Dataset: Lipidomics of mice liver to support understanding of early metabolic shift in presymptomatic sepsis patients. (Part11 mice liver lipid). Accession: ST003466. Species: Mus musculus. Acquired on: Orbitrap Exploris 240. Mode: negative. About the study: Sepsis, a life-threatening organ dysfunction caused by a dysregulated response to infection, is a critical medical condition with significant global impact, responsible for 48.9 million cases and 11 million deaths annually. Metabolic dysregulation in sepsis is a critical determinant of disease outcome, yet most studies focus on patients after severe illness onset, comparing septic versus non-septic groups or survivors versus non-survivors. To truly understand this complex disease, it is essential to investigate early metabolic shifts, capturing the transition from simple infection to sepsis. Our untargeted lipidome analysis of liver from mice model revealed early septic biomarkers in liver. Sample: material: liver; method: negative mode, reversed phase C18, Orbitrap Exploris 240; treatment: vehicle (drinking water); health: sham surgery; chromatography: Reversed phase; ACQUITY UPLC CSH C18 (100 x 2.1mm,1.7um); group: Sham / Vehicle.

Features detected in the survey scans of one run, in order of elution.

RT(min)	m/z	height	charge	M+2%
13.10	803.456	7.3e4	1	-
13.10	291.200	7.1e4	-	-
13.12	339.200	2.3e5	1	-
13.12	671.484	1.8e5	1	-
13.12	698.502	1.5e5	1	-
13.12	212.911	1.0e5	-	-
13.12	763.373	1.0e5	-	-
13.12	565.281	9.9e4	1	-
13.12	465.247	8.8e4	-	-
13.12	265.148	7.1e4	-	-
13.13	504.135	1.1e5	-	-
13.13	608.330	9.8e4	-	-
13.13	777.345	9.1e4	1	-
13.13	1175.176	8.5e4	-	-
13.13	424.911	7.2e4	-	-
13.14	593.122	2.7e5	-	-
13.14	502.137	1.9e5	-	-
13.14	594.122	1.8e5	1	-
13.14	1176.178	1.5e5	-	-
13.14	231.932	1.3e5	-	-
13.14	316.948	7.4e4	-	-
13.15	249.978	2.5e5	-	-
13.16	1184.125	2.6e5	-	-
13.16	1202.138	1.6e5	-	-
13.17	1226.146	2.0e5	-	-
13.17	1062.138	1.8e5	-	-
13.17	812.541	1.8e5	-	-
13.17	638.833	1.7e5	-	-
13.17	294.885	1.6e5	-	-
13.18	1219.216	4.5e5	1	99
13.18	800.624	4.0e5	1	-
13.18	377.273	2.4e5	-	-
13.18	826.640	2.3e5	-	-
13.18	994.597	2.3e5	-	-
13.18	576.863	2.2e5	-	-
13.18	1213.253	2.2e5	1	94
13.18	248.900	1.8e5	-	-
13.18	321.904	1.5e5	-	-
13.18	592.837	1.5e5	-	-
13.18	890.626	1.3e5	-	-
13.19	1115.211	4.5e5	-	-
13.19	1029.157	4.2e5	1	-
13.19	440.889	3.9e5	-	-
13.19	288.936	3.4e5	-	-
13.19	1227.148	3.1e5	1	49
13.19	1112.249	2.4e5	1	100
13.19	1143.235	2.4e5	-	-
13.19	227.495	2.4e5	-	-
13.19	1211.265	2.3e5	-	-
13.19	421.226	2.1e5	-	-
13.19	1203.132	2.0e5	1	-
13.19	790.596	2.0e5	-	-
13.19	1183.206	1.9e5	-	-
13.19	1185.125	1.8e5	-	-
13.19	1065.134	1.7e5	-	-
13.19	644.850	1.7e5	-	-
13.19	259.934	1.6e5	-	-
13.19	582.880	1.5e5	-	-
13.19	1238.221	1.5e5	-	-
13.19	1064.138	1.4e5	-	-
13.20	893.155	3.7e5	-	-
13.20	895.155	2.6e5	-	-
13.20	372.901	2.6e5	-	-
13.20	226.966	2.1e5	-	-
13.20	570.846	2.0e5	-	-
13.20	1117.208	1.9e5	-	-
13.20	1061.139	1.7e5	-	-
13.20	430.860	1.5e5	-	-
13.21	636.557	4.4e5	-	-
13.21	1002.172	4.2e5	-	-
13.21	311.169	3.2e5	-	-
13.21	1087.217	2.4e5	-	-
13.21	1239.142	1.7e5	1	-
13.21	706.530	1.6e5	-	-
13.22	508.876	2.9e5	-	-
13.22	775.515	2.0e5	1	-
13.22	697.498	1.1e5	-	-
13.23	662.573	3.3e5	1	-
13.23	778.357	1.7e5	-	-
13.23	780.353	1.5e5	-	-
13.23	652.543	1.5e5	-	-
13.23	492.361	1.4e5	-	-
13.23	991.204	1.2e5	-	-
13.23	653.547	1.1e5	-	-
13.23	1238.144	9.0e4	-	-
13.27	820.585	2.5e5	1	-
13.27	219.845	2.1e5	-	-
13.27	930.545	1.9e5	1	-
13.27	911.647	1.8e5	1	-
13.27	221.842	1.5e5	-	-
13.27	852.528	1.1e5	-	-
13.27	207.837	1.0e5	-	-
13.27	465.247	7.4e4	-	-
13.28	862.557	4.4e5	1	16
13.28	1161.216	1.3e5	1	-
13.28	992.514	1.1e5	1	-
13.28	494.106	9.7e4	-	-
13.28	492.109	9.1e4	-	-
13.28	261.892	9.0e4	-	-
13.28	215.868	8.9e4	-	-
13.28	998.534	8.4e4	-	-
13.28	1060.502	7.6e4	-	-
13.29	1001.171	3.3e5	-	-
13.29	252.996	1.9e5	-	-
13.29	885.631	1.7e5	1	-
13.29	924.527	1.4e5	1	-
13.29	1163.216	1.4e5	1	-
13.29	502.137	1.4e5	-	-
13.29	504.135	9.0e4	-	-
13.29	467.189	8.6e4	-	-
13.29	875.685	7.6e4	-	-
13.29	507.293	7.5e4	-	-
13.30	1030.188	2.0e5	1	32
13.30	608.331	1.6e5	-	-
13.30	271.007	9.2e4	-	-
13.30	950.164	7.6e4	-	-
13.30	495.243	7.4e4	-	-
13.31	852.656	1.2e5	1	-
13.32	204.974	8.9e4	-	-
13.33	535.289	9.1e4	-	-
13.34	565.281	1.4e5	-	-
13.34	678.556	1.0e5	-	-
13.34	1234.186	7.1e4	-	-
13.35	688.588	1.6e5	-	-
13.35	892.642	1.0e5	1	-
13.35	356.923	8.6e4	-	-
13.37	609.557	2.7e5	1	-
13.37	677.544	1.0e5	-	-
13.37	797.589	7.1e4	-	-
13.38	1290.171	1.2e5	-	-
13.38	599.528	9.5e4	-	-
13.38	1293.164	8.9e4	1	-
13.38	1238.165	7.5e4	-	-
13.39	491.359	3.8e5	-	-
13.39	1086.137	3.7e5	1	-
13.39	1175.180	3.6e5	1	-
13.39	1085.135	2.7e5	-	-
13.39	1180.197	1.6e5	1	40
13.39	1233.196	1.6e5	-	-
13.39	838.557	1.5e5	-	-
13.39	884.638	1.5e5	-	-
13.39	935.110	1.4e5	1	102
13.39	1161.217	1.4e5	1	-
13.39	846.621	1.3e5	1	-
13.39	1156.185	1.2e5	1	-
13.39	626.548	1.2e5	-	-
13.39	327.921	8.8e4	-	-
13.39	1219.802	8.1e4	-	-
13.39	206.966	7.2e4	-	-
13.39	1214.155	7.0e4	-	-
13.40	1088.155	4.0e5	1	71
13.40	1118.209	3.8e5	1	42
13.40	1061.137	2.9e5	1	-
13.40	1084.143	2.4e5	-	-
13.40	828.590	2.1e5	-	-
13.40	207.976	1.2e5	-	-
13.40	313.054	8.9e4	-	-
13.40	792.612	8.8e4	-	-
13.40	492.898	7.8e4	-	-
13.40	616.223	7.6e4	-	-
13.41	1063.137	4.1e5	1	45
13.41	607.328	3.8e5	-	-
13.41	843.659	2.1e5	-	-
13.41	870.561	1.9e5	1	-
13.41	938.549	9.4e4	-	-
13.41	634.822	7.4e4	-	-
13.42	955.230	1.7e5	-	-
13.42	254.957	6.9e4	-	-
13.43	1019.221	2.1e5	-	-
13.43	1021.219	1.6e5	1	-
13.45	692.340	2.6e5	1	-
13.45	205.840	9.1e4	-	-
13.46	300.902	1.6e5	-	-
13.46	818.628	1.1e5	-	-
13.47	395.908	8.4e4	-	-
13.47	692.543	7.7e4	-	-
13.48	624.557	2.6e5	1	-
13.48	894.156	2.3e5	-	-
13.48	1154.187	2.3e5	1	-
13.48	232.915	1.5e5	-	-
13.48	650.572	1.1e5	-	-
13.48	498.847	1.0e5	-	-
13.48	424.910	9.8e4	-	-
13.48	1215.153	7.5e4	-	-
13.48	278.908	7.4e4	-	-
13.50	803.106	3.5e5	-	-
13.50	1037.195	1.8e5	1	81
13.50	1100.088	1.5e5	1	-
13.50	614.528	1.5e5	-	-
13.50	1035.180	1.4e5	-	-
13.50	650.867	1.2e5	-	-
13.50	1125.178	1.1e5	1	98
13.50	712.838	1.1e5	-	-
13.50	502.858	1.1e5	-	-
13.50	1174.194	9.4e4	-	-
13.50	1111.118	8.0e4	-	-
13.50	393.171	7.9e4	-	-
13.50	1093.058	7.5e4	-	-
13.50	316.887	7.2e4	-	-
13.50	457.879	7.1e4	-	-
